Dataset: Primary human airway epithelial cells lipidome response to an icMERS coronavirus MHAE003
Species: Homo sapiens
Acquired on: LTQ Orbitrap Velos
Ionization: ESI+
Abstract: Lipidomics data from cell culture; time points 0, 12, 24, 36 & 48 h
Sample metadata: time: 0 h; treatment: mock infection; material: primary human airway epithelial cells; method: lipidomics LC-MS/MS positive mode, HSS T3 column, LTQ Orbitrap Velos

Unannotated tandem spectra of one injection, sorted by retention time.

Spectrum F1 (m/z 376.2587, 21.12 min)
121.074:111
135.121:50
149.153:138
154.153:124
163.193:58
173.094:78
177.160:193
193.152:64
203.236:109
205.209:261
206.145:52
218.248:47
223.195:90
224.241:160
229.285:100
233.267:48
247.199:577
262.303:61
264.015:105
274.256:45
285.332:70
289.313:44
292.325:92
293.329:289
302.374:166
303.333:269
304.331:181
313.161:50
316.394:64
320.309:105
340.296:69
358.406:999
359.300:157

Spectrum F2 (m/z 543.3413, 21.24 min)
215.229:194
247.306:75
289.349:75
335.341:71
339.332:76
360.316:71
385.381:71
399.468:63
407.493:54
411.391:56
421.438:59
431.504:255
441.516:150
445.396:128
455.534:55
461.537:130
462.664:70
479.568:122
481.788:106
482.538:100
483.564:290
485.577:256
486.550:149
487.413:371
496.587:119
497.726:100
498.675:118
500.596:53
507.609:158
508.606:118
509.527:84
511.607:86
524.635:375
525.525:999
526.534:478
535.005:72

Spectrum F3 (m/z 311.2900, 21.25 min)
95.078:83
109.109:78
123.143:87
135.087:87
137.133:81
139.145:46
151.195:175
165.208:91
167.190:52
191.167:100
199.249:46
205.173:50
212.180:56
227.273:113
240.283:55
241.292:116
267.315:68
269.338:72
279.342:59
293.332:999
294.358:106

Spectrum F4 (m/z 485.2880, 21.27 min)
133.148:999
147.145:96
169.139:150
187.098:66
279.200:40
285.243:44
303.319:49
315.237:47
333.255:172
335.285:89
351.291:441
421.494:52
429.373:108
439.481:56
441.380:41
466.504:84
467.493:235

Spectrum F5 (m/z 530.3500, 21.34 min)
337.309:84
351.344:44
389.439:191
484.509:52
485.463:999
486.143:51
487.416:120
512.547:52

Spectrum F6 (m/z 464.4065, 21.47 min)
156.106:56
169.208:43
197.205:382
310.164:112
353.400:208
391.434:41
405.475:88
407.457:52
408.365:131
419.445:162
421.463:45
445.528:387
446.540:999
447.361:602
456.107:51

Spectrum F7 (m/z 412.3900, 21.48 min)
205.228:52
268.747:47
289.349:129
290.324:155
309.355:151
337.326:46
356.410:87
384.666:51
395.488:999

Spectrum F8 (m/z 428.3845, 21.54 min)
163.180:92
214.240:101
218.217:55
253.930:54
285.310:79
296.335:47
319.167:56
335.772:41
341.308:111
347.381:190
356.739:85
368.322:114
371.351:43
382.804:262
386.297:57
409.687:133
410.496:999
411.438:473
412.416:51

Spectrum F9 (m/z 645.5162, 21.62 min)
396.476:56
407.483:61
433.518:103
489.584:148
508.580:99
532.646:62
533.594:662
545.773:50
589.705:44
601.731:999
614.798:56
615.698:57
627.685:79

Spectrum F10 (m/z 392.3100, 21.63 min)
220.193:102
221.246:168
222.236:82
250.269:244
262.280:119
264.280:61
276.322:82
308.334:72
374.433:999
375.445:119

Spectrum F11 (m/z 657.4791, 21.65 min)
392.414:57
459.501:185
489.390:41
503.568:130
545.551:999
546.221:67
571.633:329
599.740:41
612.635:56
627.673:53
639.736:72
640.627:52

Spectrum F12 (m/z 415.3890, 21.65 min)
95.085:42
109.101:49
135.080:53
149.059:125
167.104:747
186.148:43
271.132:82
303.113:171
359.176:999
415.385:85

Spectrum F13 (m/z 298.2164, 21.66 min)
95.085:33
97.101:21
109.101:29
111.117:12
123.116:17
137.132:8
211.205:12
239.236:34
256.263:11
270.278:20
280.263:33
298.216:999

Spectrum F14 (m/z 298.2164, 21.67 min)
71.096:200
85.118:83
99.131:73
110.082:80
125.095:85
163.164:136
271.152:462
271.861:78
281.299:999
281.911:148

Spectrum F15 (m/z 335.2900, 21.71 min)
123.142:999
135.117:308
149.147:500
175.217:257
177.217:214
179.182:481
193.245:403
195.238:236
207.249:347
209.231:322
215.243:177
221.261:377
223.270:438
233.290:255
235.284:294
249.281:158
261.321:246
265.300:400
277.328:356
278.328:191
279.336:712
301.339:412
303.366:176

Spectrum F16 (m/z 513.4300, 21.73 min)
269.311:51
295.351:40
307.382:53
369.385:103
395.384:320
411.482:68
427.454:48
435.390:121
457.384:403
469.492:45
477.683:87
478.549:43
481.576:66
494.788:69
495.581:999
496.574:372

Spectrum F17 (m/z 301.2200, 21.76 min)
95.085:13
135.080:33
149.059:18
153.127:16
161.132:16
179.143:12
189.091:14
201.127:33
203.106:18
216.114:35
217.122:279
227.142:13
231.137:16
245.153:17
283.205:25
301.215:999

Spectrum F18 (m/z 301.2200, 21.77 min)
135.101:116
153.154:130
161.206:115
175.223:78
179.219:102
189.192:140
201.176:288
217.217:999
217.976:81
219.270:58
283.344:457

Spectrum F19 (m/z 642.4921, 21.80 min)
489.546:279
530.580:700
569.613:999
570.354:60
624.642:46

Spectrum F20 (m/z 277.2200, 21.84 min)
109.140:47
123.136:57
135.112:212
137.133:117
149.136:145
151.138:406
151.813:42
163.177:102
165.162:86
175.220:245
177.205:238
179.198:117
189.194:349
191.245:76
193.214:238
203.209:234
205.221:303
207.236:89
221.250:177
259.304:999

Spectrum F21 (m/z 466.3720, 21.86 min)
255.307:67
448.652:157
449.478:999
450.152:45

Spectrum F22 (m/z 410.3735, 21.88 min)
138.180:108
214.222:102
224.276:94
278.315:80
279.313:99
280.308:180
281.334:109
287.360:88
308.360:108
309.327:81
325.305:75
335.389:209
338.671:102
368.421:70
373.698:110
391.453:999
393.446:542

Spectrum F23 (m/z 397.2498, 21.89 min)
219.253:41
275.303:76
287.217:441
341.349:106
351.435:116
364.745:45
365.393:706
366.025:64
368.701:43
379.461:999
380.462:115

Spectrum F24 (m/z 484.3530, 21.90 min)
104.129:262
267.325:44
287.293:75
297.314:42
298.370:57
339.416:46
365.407:52
377.704:55
397.254:225
409.489:74
421.506:436
423.497:243
424.492:135
439.496:278
448.510:44
465.517:315
466.504:999
467.470:409

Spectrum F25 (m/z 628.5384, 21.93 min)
460.411:310
473.382:64
583.515:999

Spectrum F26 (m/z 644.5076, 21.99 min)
395.466:56
432.512:104
458.666:56
461.545:51
488.574:170
490.583:389
491.547:52
507.592:102
528.654:44
531.576:117
532.563:999
533.213:74
558.634:85
571.649:88
572.659:86
585.710:116
600.742:839
614.689:51
626.685:106
629.669:118

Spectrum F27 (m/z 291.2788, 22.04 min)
95.127:265
135.084:999
150.112:97
151.170:868
152.126:76
163.150:457
163.928:113
192.228:57
218.102:134
274.237:563

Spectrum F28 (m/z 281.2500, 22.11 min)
111.144:999
121.122:237
125.117:693
127.127:505
135.115:329
137.178:890
155.112:607
161.190:286
163.181:537
183.234:874
197.254:784
211.213:756

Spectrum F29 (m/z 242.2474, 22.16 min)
100.049:79
113.052:77
126.117:53
129.843:64
135.145:44
140.172:79
142.180:41
183.091:49
184.105:58
209.261:48
224.276:999
225.269:424
227.232:45

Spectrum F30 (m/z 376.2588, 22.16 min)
167.049:90
192.166:108
204.231:244
210.192:102
246.165:118
247.202:323
263.262:101
264.321:222
302.299:655
318.687:247
320.385:999
334.713:264
359.354:718
